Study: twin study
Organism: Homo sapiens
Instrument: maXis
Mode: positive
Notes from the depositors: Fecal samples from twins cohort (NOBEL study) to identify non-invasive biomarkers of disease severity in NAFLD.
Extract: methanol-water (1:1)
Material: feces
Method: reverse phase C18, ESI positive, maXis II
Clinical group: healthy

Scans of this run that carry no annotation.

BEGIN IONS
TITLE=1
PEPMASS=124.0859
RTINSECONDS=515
107.0602 2
124.0859 100
END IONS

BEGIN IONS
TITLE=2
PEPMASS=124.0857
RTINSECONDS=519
84.0463 5
105.9465 3
107.0510 2
124.0855 100
END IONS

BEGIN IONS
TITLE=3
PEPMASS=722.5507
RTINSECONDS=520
95.0454 2
111.1208 2
123.1144 2
254.2827 2
264.2659 2
266.2832 3
267.3041 2
284.2950 4
321.2625 2
331.2170 2
340.2884 2
418.3381 2
452.3579 2
475.3752 2
491.4921 2
538.5219 6
539.5217 3
540.5268 3
557.5267 6
560.5007 2
603.4446 2
722.5576 100
END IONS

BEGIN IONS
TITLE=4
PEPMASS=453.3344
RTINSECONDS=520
86.0941 9
97.1056 7
121.0970 6
165.1601 7
186.9973 6
187.0362 100
188.0392 13
188.7865 4
237.1119 7
249.1122 6
251.0927 7
338.1597 6
373.1621 7
450.4109 16
451.3334 6
453.3389 100
END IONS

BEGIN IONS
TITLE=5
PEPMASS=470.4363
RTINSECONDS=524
86.0557 2
93.0687 2
109.0985 3
117.0660 2
121.1016 3
122.1057 3
149.0922 2
154.0749 2
173.1308 2
174.1286 2
175.1446 3
181.0723 2
201.1681 4
215.1487 4
302.0696 2
305.0176 2
425.4007 2
429.3116 4
430.3399 2
452.4556 2
457.3760 4
470.4369 100
END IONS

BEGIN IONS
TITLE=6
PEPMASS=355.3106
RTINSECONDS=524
81.0703 5
97.0739 6
173.1013 5
174.1177 9
185.1069 6
186.1089 3
187.1162 15
188.1298 7
213.1313 12
228.9979 8
293.2037 8
355.3148 100
END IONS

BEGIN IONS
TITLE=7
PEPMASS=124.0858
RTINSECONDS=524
123.0934 11
123.9569 5
123.9685 6
124.0865 100
END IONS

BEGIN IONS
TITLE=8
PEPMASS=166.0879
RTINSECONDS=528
110.0849 9
120.0802 100
122.0510 11
124.0816 7
148.0755 6
149.0807 6
151.0096 6
166.0907 24
END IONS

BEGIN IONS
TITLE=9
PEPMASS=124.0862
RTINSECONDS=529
83.0582 10
124.0859 100
END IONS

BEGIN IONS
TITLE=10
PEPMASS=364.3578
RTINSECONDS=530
79.0547 5
83.0811 12
179.0147 5
236.2355 6
266.1242 6
336.1119 13
336.3616 13
349.1967 8
349.2628 5
364.3552 100
END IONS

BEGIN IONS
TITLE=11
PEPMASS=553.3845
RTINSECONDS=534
105.0707 3
135.1156 6
145.1023 5
173.1225 3
209.1941 3
231.1762 3
264.2679 12
265.2783 3
299.3583 3
315.3351 3
348.9125 3
367.1788 3
373.0910 3
470.4872 3
506.4929 5
518.5018 3
520.1931 3
536.4943 5
538.5087 3
550.6276 7
551.6371 8
553.3850 100
END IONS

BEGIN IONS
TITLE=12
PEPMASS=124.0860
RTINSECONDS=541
123.0886 18
124.0379 3
124.0858 100
124.3579 2
124.5574 4
END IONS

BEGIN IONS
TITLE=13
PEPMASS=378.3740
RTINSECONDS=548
112.1140 7
193.0878 6
198.1057 8
251.0869 7
260.2625 9
266.2836 6
280.3021 7
294.3184 6
350.3826 7
360.3635 23
376.2334 3
378.3749 100
END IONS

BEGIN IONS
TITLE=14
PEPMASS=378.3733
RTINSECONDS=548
83.0840 7
91.0316 9
95.0806 11
97.0629 7
174.0133 7
192.1707 12
209.0787 8
350.3760 11
378.3731 100
END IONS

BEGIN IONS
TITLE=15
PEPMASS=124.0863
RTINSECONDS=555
83.0568 4
124.0838 100
END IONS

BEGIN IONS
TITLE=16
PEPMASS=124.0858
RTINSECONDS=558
84.0444 6
112.0365 4
124.0844 100
END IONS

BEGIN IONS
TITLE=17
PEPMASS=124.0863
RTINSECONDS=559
83.0591 4
124.0850 100
END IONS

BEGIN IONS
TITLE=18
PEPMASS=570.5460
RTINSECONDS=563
81.0682 7
83.0827 2
95.0924 2
109.0993 2
254.2860 8
266.2852 8
267.2672 3
268.2682 3
284.2963 31
285.2979 3
286.2746 4
302.3061 9
328.2828 4
534.5284 17
535.5264 5
552.5348 100
553.5422 36
554.5358 6
570.5488 52
END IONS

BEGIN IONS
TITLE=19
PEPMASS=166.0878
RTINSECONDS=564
83.0589 5
120.0796 100
122.0882 6
124.0884 9
125.0738 4
131.0480 4
148.0870 6
149.0682 3
166.0912 18
END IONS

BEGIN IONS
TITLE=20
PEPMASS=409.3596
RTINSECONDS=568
87.9783 3
144.0464 4
144.0762 5
145.0925 3
146.0600 3
172.0918 5
174.1072 3
185.1090 4
186.1100 9
187.1211 62
187.1471 5
188.1277 11
197.0755 3
198.1046 3
199.1257 20
200.1295 2
213.1368 17
214.1407 3
339.2753 3
370.9893 3
394.3295 4
409.3550 100
END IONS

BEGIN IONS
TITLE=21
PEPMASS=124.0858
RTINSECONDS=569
106.0761 8
124.0850 100
END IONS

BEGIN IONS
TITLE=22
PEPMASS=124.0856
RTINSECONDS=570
83.0592 7
84.0435 5
124.0855 100
END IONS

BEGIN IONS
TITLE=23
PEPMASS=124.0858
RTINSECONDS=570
79.0533 3
124.0859 100
END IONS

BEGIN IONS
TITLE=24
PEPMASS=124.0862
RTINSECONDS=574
84.0792 5
124.0861 100
END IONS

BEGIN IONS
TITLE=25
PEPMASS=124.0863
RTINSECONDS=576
83.0599 7
84.0576 7
124.0847 100
END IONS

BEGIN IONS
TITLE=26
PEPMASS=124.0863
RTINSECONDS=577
123.0917 16
123.9661 6
124.0136 3
124.0411 12
124.0859 100
END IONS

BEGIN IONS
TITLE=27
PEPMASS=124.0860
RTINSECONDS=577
110.0784 7
124.0874 100
END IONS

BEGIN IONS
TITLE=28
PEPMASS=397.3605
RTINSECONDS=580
119.0822 1
137.0569 1
169.0760 1
171.0937 2
172.1029 1
173.1041 2
185.1070 2
186.1115 5
187.1221 14
188.1221 3
199.1248 4
200.1298 2
201.1382 1
213.1344 1
233.0797 1
379.3249 1
380.3549 1
382.3324 2
394.2972 1
395.3190 1
395.3521 1
397.3578 100
END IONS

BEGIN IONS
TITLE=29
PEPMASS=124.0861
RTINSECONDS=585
123.0909 14
123.9621 2
124.0322 5
124.0862 100
END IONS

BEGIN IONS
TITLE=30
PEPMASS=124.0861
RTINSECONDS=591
83.0601 16
124.0858 100
END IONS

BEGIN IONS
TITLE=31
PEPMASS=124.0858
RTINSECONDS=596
83.0589 8
124.0853 100
END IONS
